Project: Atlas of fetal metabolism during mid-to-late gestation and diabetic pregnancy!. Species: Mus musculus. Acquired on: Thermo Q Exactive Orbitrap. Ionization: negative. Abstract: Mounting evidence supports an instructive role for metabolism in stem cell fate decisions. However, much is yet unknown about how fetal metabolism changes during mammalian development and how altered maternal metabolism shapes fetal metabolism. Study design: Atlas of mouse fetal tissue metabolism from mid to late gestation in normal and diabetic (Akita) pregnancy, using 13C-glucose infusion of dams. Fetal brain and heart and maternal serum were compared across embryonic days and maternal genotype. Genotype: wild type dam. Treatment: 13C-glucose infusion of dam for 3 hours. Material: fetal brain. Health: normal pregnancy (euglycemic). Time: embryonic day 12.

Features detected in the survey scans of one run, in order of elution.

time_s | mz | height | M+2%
932 | 184.930 | 2.4e4 | -
932 | 182.997 | 2.0e4 | -
932 | 430.870 | 1.1e4 | -
936 | 406.899 | 9.2e4 | -
936 | 206.045 | 8.6e4 | -
936 | 166.029 | 1.1e4 | -
939 | 144.064 | 1.1e4 | -
943 | 268.069 | 3.5e4 | -
943 | 372.873 | 2.2e4 | -
943 | 184.936 | 1.6e4 | -
946 | 182.954 | 6.8e4 | -
950 | 182.929 | 3.3e4 | -
954 | 416.831 | 1.3e4 | -
954 | 256.888 | 1.1e4 | -
957 | 272.914 | 1.6e4 | -
957 | 76.990 | 1.3e4 | -
961 | 156.947 | 1.1e4 | -
964 | 150.936 | 1.0e4 | -
968 | 123.944 | 3.9e4 | -
968 | 105.934 | 3.1e4 | -
968 | 198.947 | 1.4e4 | -
971 | 216.914 | 1.1e4 | -
975 | 182.936 | 7.0e4 | -
975 | 148.960 | 2.8e4 | -
975 | 184.932 | 2.3e4 | -
975 | 276.924 | 1.5e4 | -
975 | 305.992 | 1.4e4 | -
975 | 171.120 | 9.8e3 | -
978 | 392.860 | 2.5e4 | -
978 | 238.947 | 1.8e4 | -
978 | 214.932 | 1.6e4 | -
985 | 232.935 | 1.3e4 | -
985 | 75.993 | 1.2e4 | -
985 | 290.926 | 9.4e3 | -
989 | 140.963 | 1.3e5 | -
989 | 154.958 | 5.1e4 | -
989 | 184.986 | 2.3e4 | -
989 | 182.946 | 2.2e4 | -
989 | 188.952 | 2.1e4 | -
989 | 165.941 | 1.3e4 | -
989 | 316.880 | 1.1e4 | -
989 | 94.982 | 9.5e3 | -
992 | 328.923 | 1.6e5 | -
992 | 182.979 | 3.0e4 | -
992 | 255.917 | 1.7e4 | -
996 | 156.938 | 1.3e4 | -
996 | 173.968 | 1.1e4 | -
999 | 152.981 | 2.3e4 | -
999 | 182.896 | 2.3e4 | -
999 | 142.961 | 2.1e4 | -
999 | 280.903 | 2.1e4 | -
999 | 190.917 | 9.8e3 | -
1002 | 254.917 | 1.4e5 | -
1002 | 182.986 | 6.4e4 | -
1002 | 270.891 | 1.6e4 | -
1002 | 234.924 | 1.3e4 | -
1002 | 350.892 | 1.2e4 | -
1002 | 388.851 | 1.2e4 | -
1002 | 328.885 | 1.1e4 | -
1006 | 182.934 | 7.6e4 | -
1006 | 184.931 | 2.4e4 | -
1006 | 407.899 | 1.9e4 | -
1006 | 370.890 | 1.1e4 | -
1006 | 174.972 | 1.1e4 | -
1006 | 210.924 | 9.9e3 | -
1006 | 284.046 | 9.9e3 | -
1009 | 212.948 | 2.1e4 | -
1009 | 141.964 | 1.8e4 | -
1009 | 292.914 | 1.6e4 | -
1009 | 234.931 | 1.6e4 | -
1012 | 314.884 | 7.7e4 | -
1012 | 232.948 | 1.9e4 | -
1012 | 118.007 | 1.4e4 | -
1012 | 370.850 | 9.5e3 | -
1016 | 172.968 | 2.0e5 | -
1016 | 154.970 | 2.4e4 | -
1016 | 288.068 | 1.3e4 | -
1016 | 79.955 | 1.3e4 | -
1020 | 251.945 | 2.4e4 | -
1020 | 315.883 | 1.5e4 | -
1023 | 250.035 | 6.9e4 | -
1023 | 252.942 | 2.6e4 | -
1023 | 168.959 | 2.5e4 | -
1023 | 414.842 | 2.0e4 | -
1023 | 254.929 | 1.7e4 | -
1023 | 299.861 | 1.0e4 | -
1026 | 330.919 | 1.7e4 | -
1026 | 312.908 | 1.6e4 | -
1026 | 447.993 | 1.2e4 | -
1026 | 160.908 | 1.1e4 | -
1030 | 156.941 | 1.3e5 | -
1030 | 192.974 | 1.9e4 | -
1033 | 156.906 | 2.9e4 | -
1033 | 394.856 | 1.1e4 | -
1033 | 158.907 | 1.0e4 | -
1037 | 194.962 | 1.4e4 | -
1037 | 169.085 | 1.1e4 | -
1040 | 194.950 | 1.1e5 | -
1040 | 182.990 | 6.5e4 | -
1040 | 354.876 | 5.1e4 | -
